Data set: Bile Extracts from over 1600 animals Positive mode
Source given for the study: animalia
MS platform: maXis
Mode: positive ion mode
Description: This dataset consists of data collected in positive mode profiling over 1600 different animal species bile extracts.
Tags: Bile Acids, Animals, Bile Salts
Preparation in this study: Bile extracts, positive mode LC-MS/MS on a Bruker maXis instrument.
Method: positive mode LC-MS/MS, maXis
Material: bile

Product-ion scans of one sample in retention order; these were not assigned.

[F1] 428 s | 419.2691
417.272 / 725; 353.263 / 685; 293.142 / 1000; 237.979 / 528; 213.139 / 709; 184.078 / 606; 182.948 / 803; 180.954 / 693; 123.117 / 646

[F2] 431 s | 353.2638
265.272 / 122; 264.268 / 596; 185.074 / 74; 184.072 / 1000; 124.998 / 145

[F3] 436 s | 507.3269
507.331 / 1000; 505.341 / 151; 505.302 / 81; 425.263 / 19; 421.210 / 20; 381.149 / 26; 259.117 / 37; 184.074 / 48; 173.099 / 22; 171.055 / 28; 127.034 / 31

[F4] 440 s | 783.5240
783.525 / 336; 725.550 / 190; 725.484 / 47; 667.486 / 110; 666.496 / 305; 666.430 / 71; 666.366 / 48; 600.506 / 43; 543.497 / 68; 542.488 / 143; 264.271 / 48; 185.081 / 79; 184.073 / 1000; 146.982 / 149

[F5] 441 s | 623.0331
623.033 / 816; 559.026 / 41; 558.021 / 318; 557.955 / 42; 541.007 / 136; 540.007 / 1000; 478.983 / 48; 477.985 / 393; 475.990 / 200; 457.983 / 59; 455.986 / 234; 435.969 / 45; 415.971 / 145; 413.976 / 164; 393.971 / 237; 391.973 / 51; 373.957 / 46; 354.945 / 67; 353.949 / 41; 351.969 / 105; 349.965 / 51; 331.953 / 126; 329.965 / 48; 291.940 / 41; 289.937 / 69; 269.933 / 52; 247.929 / 40; 245.935 / 63

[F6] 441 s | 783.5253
783.529 / 848; 780.536 / 42; 726.554 / 94; 726.497 / 49; 725.561 / 195; 725.505 / 77; 667.495 / 90; 666.496 / 188; 543.495 / 114; 542.483 / 229; 185.071 / 97; 184.074 / 1000; 146.977 / 82

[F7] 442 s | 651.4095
649.451 / 338; 649.403 / 485; 649.336 / 216; 610.373 / 272; 610.277 / 235; 609.358 / 1000; 609.311 / 333; 609.262 / 235; 551.319 / 219; 350.112 / 213; 177.112 / 202

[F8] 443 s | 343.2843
265.267 / 137; 264.271 / 509; 264.198 / 55; 185.071 / 77; 184.073 / 1000; 123.118 / 56; 96.078 / 50

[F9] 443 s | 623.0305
623.032 / 1000; 559.018 / 41; 558.017 / 271; 541.004 / 115; 540.005 / 839; 479.000 / 69; 477.990 / 361; 475.996 / 202; 475.936 / 39; 457.981 / 84; 456.996 / 38; 455.987 / 179; 415.972 / 151; 413.976 / 134; 395.968 / 50; 393.972 / 175; 393.908 / 36; 391.972 / 38; 353.953 / 56; 352.933 / 43; 351.957 / 96; 333.950 / 35; 331.954 / 81; 289.943 / 58; 269.936 / 51; 246.924 / 36; 204.973 / 40; 125.987 / 44

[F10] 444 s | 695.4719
695.473 / 1000; 359.231 / 27; 296.849 / 28; 276.096 / 24; 216.919 / 24; 135.004 / 46

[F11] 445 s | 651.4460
651.443 / 1000; 610.356 / 21; 609.365 / 37; 414.962 / 19; 306.845 / 21; 251.083 / 19; 241.071 / 36

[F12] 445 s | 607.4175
607.423 / 1000; 605.369 / 22; 605.259 / 18; 566.339 / 26; 565.328 / 68; 510.253 / 20; 355.079 / 18; 287.203 / 20; 268.893 / 17; 264.264 / 17; 237.122 / 17; 216.936 / 23; 212.978 / 17; 201.071 / 18; 200.951 / 46; 177.135 / 20; 176.058 / 18; 106.059 / 18

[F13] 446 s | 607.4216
607.421 / 1000; 565.315 / 31; 506.890 / 20; 377.843 / 19; 277.182 / 17; 252.831 / 22; 200.951 / 33; 200.936 / 24; 199.092 / 27; 163.080 / 19; 155.040 / 21; 127.033 / 23

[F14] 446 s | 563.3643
561.388 / 122; 523.305 / 192; 522.317 / 245; 522.271 / 122; 521.306 / 1000; 521.243 / 168; 498.835 / 122; 463.278 / 161; 441.810 / 115; 348.202 / 166; 320.301 / 122; 259.111 / 201; 226.951 / 233; 220.929 / 134; 215.086 / 130; 189.069 / 139; 171.065 / 280; 155.064 / 192; 135.087 / 141; 127.038 / 125; 110.031 / 189

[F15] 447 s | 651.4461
651.450 / 1000; 556.897 / 29; 284.861 / 26; 264.269 / 42; 204.988 / 28; 148.084 / 27; 135.002 / 36

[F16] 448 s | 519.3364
517.281 / 42; 479.283 / 74; 478.290 / 370; 477.279 / 1000; 419.281 / 72; 394.230 / 40; 351.148 / 62; 301.148 / 95; 199.098 / 53; 184.065 / 62; 127.039 / 86

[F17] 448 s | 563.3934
563.390 / 1000; 552.411 / 17; 522.287 / 21; 521.313 / 70; 477.231 / 19; 256.010 / 19; 243.123 / 22; 226.953 / 21; 221.128 / 18; 215.092 / 18; 184.073 / 24; 171.064 / 22; 165.084 / 25; 155.052 / 22; 127.039 / 19; 111.043 / 19

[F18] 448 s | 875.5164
875.512 / 1000; 873.562 / 25; 725.535 / 37; 666.436 / 35; 506.301 / 26; 349.228 / 28; 313.184 / 25; 247.208 / 47; 184.078 / 46; 150.065 / 35; 149.056 / 48; 140.039 / 25; 133.072 / 35

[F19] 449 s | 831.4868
831.487 / 1000; 829.536 / 54; 828.494 / 14; 827.540 / 16; 746.384 / 14; 652.617 / 21; 652.572 / 18; 586.174 / 14; 487.265 / 14; 418.933 / 16; 400.213 / 14; 388.110 / 14; 352.915 / 22; 286.193 / 14; 284.844 / 15; 248.882 / 20; 217.096 / 14; 206.049 / 21; 185.075 / 25; 184.070 / 191; 184.020 / 18; 150.059 / 32; 149.065 / 28; 146.982 / 23; 109.102 / 16

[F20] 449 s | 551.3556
551.354 / 1000; 549.297 / 22; 491.275 / 27; 465.194 / 30; 451.199 / 22; 450.270 / 22; 389.295 / 25; 379.250 / 26; 375.235 / 38; 293.159 / 22; 287.129 / 35; 239.229 / 29; 199.104 / 33; 198.193 / 24; 188.073 / 33; 158.056 / 23; 121.033 / 29

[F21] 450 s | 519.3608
519.364 / 1000; 478.255 / 38; 477.284 / 280; 477.243 / 117; 477.100 / 30; 463.308 / 43; 419.227 / 40; 393.222 / 48; 239.079 / 31; 215.081 / 48; 213.078 / 41; 209.101 / 31; 200.962 / 34; 199.066 / 35; 199.018 / 35; 172.079 / 30; 159.051 / 33

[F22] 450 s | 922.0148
922.012 / 1000; 919.566 / 85; 919.505 / 83; 919.448 / 73; 789.987 / 88; 725.529 / 118; 677.995 / 53; 666.456 / 100; 646.647 / 56; 644.014 / 56; 543.499 / 48; 542.499 / 46; 311.092 / 51; 301.215 / 56; 301.130 / 221; 281.138 / 45; 218.890 / 44; 211.030 / 42; 185.045 / 44; 184.072 / 51; 184.058 / 42

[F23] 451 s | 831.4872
831.489 / 1000; 829.529 / 61; 721.670 / 35; 652.591 / 54; 652.560 / 32; 408.180 / 32; 405.916 / 32; 254.818 / 32; 185.072 / 66; 184.072 / 462; 149.057 / 81; 105.032 / 30

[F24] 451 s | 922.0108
922.015 / 1000; 919.550 / 100; 781.843 / 36; 725.549 / 70; 677.994 / 38; 666.477 / 35; 644.034 / 43; 542.503 / 52; 301.210 / 209; 301.131 / 38; 200.956 / 40; 177.043 / 38; 121.106 / 41

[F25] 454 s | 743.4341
743.437 / 1000; 741.472 / 68; 657.313 / 11; 621.407 / 16; 603.492 / 13; 391.171 / 13; 332.958 / 11; 310.318 / 11; 270.969 / 19; 226.952 / 18; 201.051 / 12; 184.077 / 52; 149.057 / 19

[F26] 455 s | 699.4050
699.407 / 752; 184.072 / 1000

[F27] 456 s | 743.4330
743.432 / 1000; 741.483 / 92; 741.403 / 63; 414.934 / 38; 388.868 / 33; 375.240 / 32; 303.067 / 31; 284.973 / 31; 276.931 / 31; 264.276 / 35; 248.211 / 32; 200.956 / 49; 185.077 / 36; 184.072 / 193; 149.058 / 38; 135.095 / 33; 121.027 / 32

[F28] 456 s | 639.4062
639.403 / 1000; 637.414 / 41; 464.883 / 41; 447.275 / 37; 352.980 / 38; 325.169 / 42; 312.303 / 56; 311.291 / 85; 283.287 / 44; 283.261 / 43; 268.870 / 44; 264.271 / 64; 249.102 / 40; 245.116 / 38; 229.086 / 40; 191.113 / 38; 151.065 / 37

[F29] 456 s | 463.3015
463.303 / 1000; 461.346 / 56; 461.280 / 52; 391.154 / 56; 337.162 / 101; 200.943 / 53; 188.063 / 103; 185.112 / 56; 171.061 / 57

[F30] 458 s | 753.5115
753.516 / 1000; 694.521 / 48; 694.273 / 39; 571.526 / 43; 570.512 / 125; 551.503 / 53; 325.192 / 40; 204.081 / 38; 184.073 / 338; 146.973 / 66; 135.000 / 55

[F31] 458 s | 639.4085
639.410 / 1000; 637.389 / 43; 636.417 / 32; 555.185 / 32; 327.229 / 81; 327.199 / 44; 312.261 / 32; 311.289 / 82; 283.260 / 86; 264.269 / 101; 184.075 / 36; 140.025 / 28

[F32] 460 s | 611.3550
611.354 / 1000; 609.338 / 143; 609.266 / 34; 328.232 / 64; 327.224 / 356; 327.145 / 19; 283.263 / 37; 275.094 / 15

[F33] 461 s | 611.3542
611.357 / 1000; 609.338 / 328; 609.204 / 32; 608.336 / 17; 489.298 / 20; 485.220 / 22; 347.148 / 24; 328.219 / 37; 327.224 / 55; 292.084 / 18; 291.238 / 18; 283.264 / 80; 248.081 / 18; 232.124 / 18; 208.047 / 23; 200.956 / 42; 198.117 / 19; 187.029 / 22; 171.063 / 27; 149.092 / 18; 149.064 / 21

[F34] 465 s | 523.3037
523.300 / 1000; 521.347 / 185; 521.276 / 54; 451.223 / 38; 398.142 / 41; 263.242 / 39; 256.009 / 54; 255.140 / 48; 248.058 / 41; 191.064 / 40; 184.072 / 100; 158.023 / 47; 104.104 / 60

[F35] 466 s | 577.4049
577.405 / 1000; 507.332 / 32; 477.309 / 25; 418.400 / 22; 304.931 / 22; 301.119 / 23; 259.120 / 22; 232.096 / 25; 135.004 / 23; 133.977 / 26

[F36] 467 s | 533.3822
533.379 / 1000; 531.368 / 59; 531.320 / 40; 463.296 / 43; 264.270 / 37; 204.089 / 39; 189.074 / 39; 135.003 / 93; 111.040 / 58

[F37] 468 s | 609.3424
609.337 / 1000; 607.353 / 76; 607.320 / 79; 593.877 / 52; 360.873 / 52; 301.126 / 50; 284.271 / 63; 283.261 / 180; 283.230 / 87; 249.135 / 63; 200.954 / 433; 184.069 / 63; 140.060 / 52; 140.040 / 49; 109.098 / 50

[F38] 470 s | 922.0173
922.018 / 1000; 809.679 / 62; 725.533 / 63; 666.400 / 45; 542.479 / 49; 486.259 / 44; 438.912 / 44; 399.709 / 43; 301.162 / 54; 301.136 / 70; 241.032 / 50; 226.938 / 81

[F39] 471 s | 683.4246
683.432 / 1000; 681.485 / 83; 681.421 / 65; 680.484 / 136; 680.337 / 46; 339.278 / 62; 247.089 / 56; 226.944 / 84; 216.907 / 104; 158.963 / 65

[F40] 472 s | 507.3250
507.331 / 1000; 505.362 / 124; 407.273 / 54; 357.183 / 50; 243.113 / 64; 206.897 / 55; 184.069 / 50; 155.069 / 96; 149.093 / 50; 139.038 / 61; 135.005 / 50; 126.992 / 50

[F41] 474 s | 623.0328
623.034 / 925; 559.011 / 55; 558.017 / 437; 541.010 / 138; 540.005 / 1000; 539.882 / 52; 477.991 / 452; 476.987 / 57; 475.995 / 229; 457.985 / 135; 455.988 / 314; 415.971 / 185; 413.974 / 170; 395.970 / 60; 393.969 / 232; 373.956 / 74; 353.950 / 54; 351.959 / 130; 333.952 / 56; 331.952 / 201; 329.956 / 51; 309.948 / 64; 291.940 / 66; 290.930 / 54; 289.942 / 81; 287.947 / 72; 168.000 / 54; 125.989 / 58

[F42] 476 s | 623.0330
623.034 / 856; 558.021 / 297; 541.007 / 149; 540.004 / 1000; 539.869 / 58; 494.007 / 50; 477.987 / 340; 476.997 / 51; 475.997 / 294; 457.979 / 88; 455.990 / 205; 415.969 / 224; 413.981 / 137; 395.965 / 99; 393.962 / 216; 373.967 / 56; 371.968 / 49; 354.930 / 44; 353.961 / 53; 351.958 / 114; 333.954 / 53; 331.956 / 121; 291.944 / 66; 290.933 / 68; 289.943 / 90; 287.953 / 67; 274.942 / 47; 216.912 / 46

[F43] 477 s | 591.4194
591.422 / 1000; 589.270 / 73; 465.287 / 67; 331.888 / 62; 216.933 / 56; 200.954 / 131; 190.924 / 58; 184.069 / 106; 178.128 / 54; 176.070 / 62

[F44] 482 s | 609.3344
609.336 / 1000; 607.410 / 77; 607.331 / 57; 606.395 / 44; 541.346 / 41; 493.277 / 42; 336.915 / 52; 284.271 / 47; 283.255 / 127; 241.068 / 46; 226.911 / 63; 200.951 / 241; 135.016 / 37; 114.070 / 56; 104.104 / 39; 95.074 / 37

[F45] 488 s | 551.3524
551.354 / 1000; 549.407 / 76; 351.233 / 58; 298.337 / 66; 289.265 / 55; 199.101 / 58; 105.073 / 60

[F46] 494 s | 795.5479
795.554 / 1000; 793.494 / 62; 737.444 / 56; 727.568 / 53; 667.481 / 70; 666.474 / 187; 613.520 / 56; 542.513 / 55; 542.477 / 65; 481.266 / 53; 456.854 / 59; 413.258 / 55; 406.328 / 65; 404.913 / 71; 393.292 / 83; 339.299 / 79; 268.142 / 67; 265.261 / 53; 226.947 / 153; 216.926 / 74; 200.949 / 130; 200.924 / 70; 195.005 / 59; 193.088 / 60; 190.928 / 52; 185.075 / 116; 184.074 / 743; 146.985 / 110

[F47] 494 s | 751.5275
751.535 / 1000; 694.525 / 40; 570.520 / 45; 478.837 / 57; 429.296 / 35; 414.252 / 82; 413.249 / 137; 398.214 / 51; 397.355 / 35; 394.310 / 37; 377.294 / 55; 360.192 / 39; 352.906 / 61; 302.148 / 34; 297.120 / 35; 251.163 / 34; 249.119 / 36; 242.847 / 42; 226.951 / 193; 216.919 / 185; 200.956 / 58; 192.103 / 34; 185.073 / 74; 184.074 / 294; 174.947 / 45; 148.982 / 43; 140.068 / 38; 104.110 / 37

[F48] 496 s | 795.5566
795.562 / 1000; 727.423 / 30; 726.553 / 34; 666.469 / 48; 613.485 / 35; 605.737 / 42; 542.475 / 41; 461.243 / 31; 459.233 / 38; 457.232 / 30; 430.870 / 30; 413.266 / 72; 413.228 / 31; 407.313 / 29; 407.235 / 33; 403.228 / 32; 270.979 / 33; 242.923 / 37; 226.960 / 49; 216.925 / 54; 200.958 / 80; 195.008 / 51; 192.002 / 67; 190.921 / 33; 185.069 / 61; 184.076 / 361; 146.947 / 30; 98.984 / 35

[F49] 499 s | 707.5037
707.507 / 1000; 226.952 / 38; 185.073 / 124; 184.072 / 914

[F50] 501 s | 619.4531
619.453 / 1000; 617.476 / 23; 602.007 / 20; 559.021 / 27; 558.011 / 75; 541.001 / 16; 540.006 / 316; 539.914 / 27; 493.994 / 15; 477.984 / 137; 475.990 / 73; 475.942 / 23; 455.985 / 55; 416.965 / 17; 415.969 / 53; 413.969 / 31; 395.951 / 22; 393.970 / 70; 381.189 / 26; 372.950 / 17; 353.952 / 32; 351.960 / 19; 331.942 / 32; 329.959 / 22; 289.940 / 18; 287.947 / 19; 269.934 / 18; 127.036 / 16

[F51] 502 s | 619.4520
619.452 / 1000; 617.457 / 29; 558.022 / 99; 541.002 / 39; 540.006 / 285; 539.899 / 26; 477.991 / 122; 477.933 / 19; 475.995 / 72; 457.966 / 23; 455.986 / 55; 415.978 / 42; 413.974 / 55; 411.978 / 16; 393.971 / 86; 373.949 / 23; 353.961 / 26; 351.958 / 17; 351.933 / 16; 331.957 / 39; 329.955 / 19; 309.963 / 17; 291.941 / 22; 289.938 / 16; 287.935 / 17; 269.930 / 18; 204.976 / 19; 125.991 / 19
